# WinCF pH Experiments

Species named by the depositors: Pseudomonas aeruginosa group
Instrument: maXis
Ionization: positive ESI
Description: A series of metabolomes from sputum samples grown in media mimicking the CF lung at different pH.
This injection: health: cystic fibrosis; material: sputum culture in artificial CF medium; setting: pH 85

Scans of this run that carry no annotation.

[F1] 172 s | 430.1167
310.143, Intensität 11
283.081, Intensität 11
259.048, Intensität 20
241.038, Intensität 100
223.028, Intensität 85
206.018, Intensität 11
205.018, Intensität 46
161.030, Intensität 12
155.125, Intensität 11
132.108, Intensität 12

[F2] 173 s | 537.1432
390.093, Intensität 7
389.090, Intensität 13
372.086, Intensität 14
371.081, Intensität 50
259.049, Intensität 24
243.034, Intensität 5
242.040, Intensität 14
241.038, Intensität 100
223.028, Intensität 71
205.017, Intensität 44

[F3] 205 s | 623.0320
623.026, Intensität 100
541.011, Intensität 20
540.006, Intensität 56
485.710, Intensität 20
417.955, Intensität 21
417.215, Intensität 20
396.861, Intensität 20
348.245, Intensität 19
345.786, Intensität 19
136.078, Intensität 28

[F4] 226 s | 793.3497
700.263, Intensität 11
559.318, Intensität 11
458.179, Intensität 11
433.192, Intensität 10
384.235, Intensität 11
266.181, Intensität 12
246.120, Intensität 10
230.166, Intensität 22
229.154, Intensität 100
153.953, Intensität 14

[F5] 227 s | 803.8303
559.237, Intensität 18
554.294, Intensität 11
493.910, Intensität 11
373.153, Intensität 11
312.152, Intensität 11
249.170, Intensität 12
229.154, Intensität 100
229.114, Intensität 18
224.283, Intensität 14
201.126, Intensität 13

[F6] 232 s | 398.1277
266.061, Intensität 10
261.069, Intensität 13
250.090, Intensität 14
243.057, Intensität 19
226.048, Intensität 12
225.043, Intensität 93
209.163, Intensität 8
208.038, Intensität 11
207.033, Intensität 100
189.022, Intensität 45

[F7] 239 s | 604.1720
433.108, Intensität 5
419.110, Intensität 7
418.116, Intensität 27
417.114, Intensität 100
416.684, Intensität 6
413.258, Intensität 5
400.747, Intensität 6
264.056, Intensität 7
246.042, Intensität 18
229.168, Intensität 5

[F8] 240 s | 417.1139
276.122, Intensität 10
264.110, Intensität 13
264.057, Intensität 100
250.119, Intensität 9
248.054, Intensität 9
246.046, Intensität 98
229.036, Intensität 33
228.034, Intensität 53
223.020, Intensität 9
184.006, Intensität 10

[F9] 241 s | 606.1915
418.116, Intensität 35
417.113, Intensität 100
416.185, Intensität 10
284.159, Intensität 10
264.096, Intensität 10
264.056, Intensität 51
247.044, Intensität 12
246.045, Intensität 97
228.034, Intensität 42
133.085, Intensität 10

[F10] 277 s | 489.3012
489.300, Intensität 100
470.303, Intensität 39
446.142, Intensität 47
436.916, Intensität 41
394.192, Intensität 39
333.064, Intensität 44
316.862, Intensität 40
305.179, Intensität 43
284.116, Intensität 47
147.123, Intensität 41

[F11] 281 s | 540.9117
540.914, Intensität 36
382.034, Intensität 14
381.031, Intensität 52
379.032, Intensität 50
355.947, Intensität 14
354.945, Intensität 91
353.952, Intensität 15
352.948, Intensität 100
210.068, Intensität 21
153.000, Intensität 33

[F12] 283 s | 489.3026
489.299, Intensität 100
470.295, Intensität 18
434.968, Intensität 16
414.259, Intensität 21
413.260, Intensität 31
343.410, Intensität 16
313.203, Intensität 18
311.001, Intensität 18
275.042, Intensität 18
153.032, Intensität 16
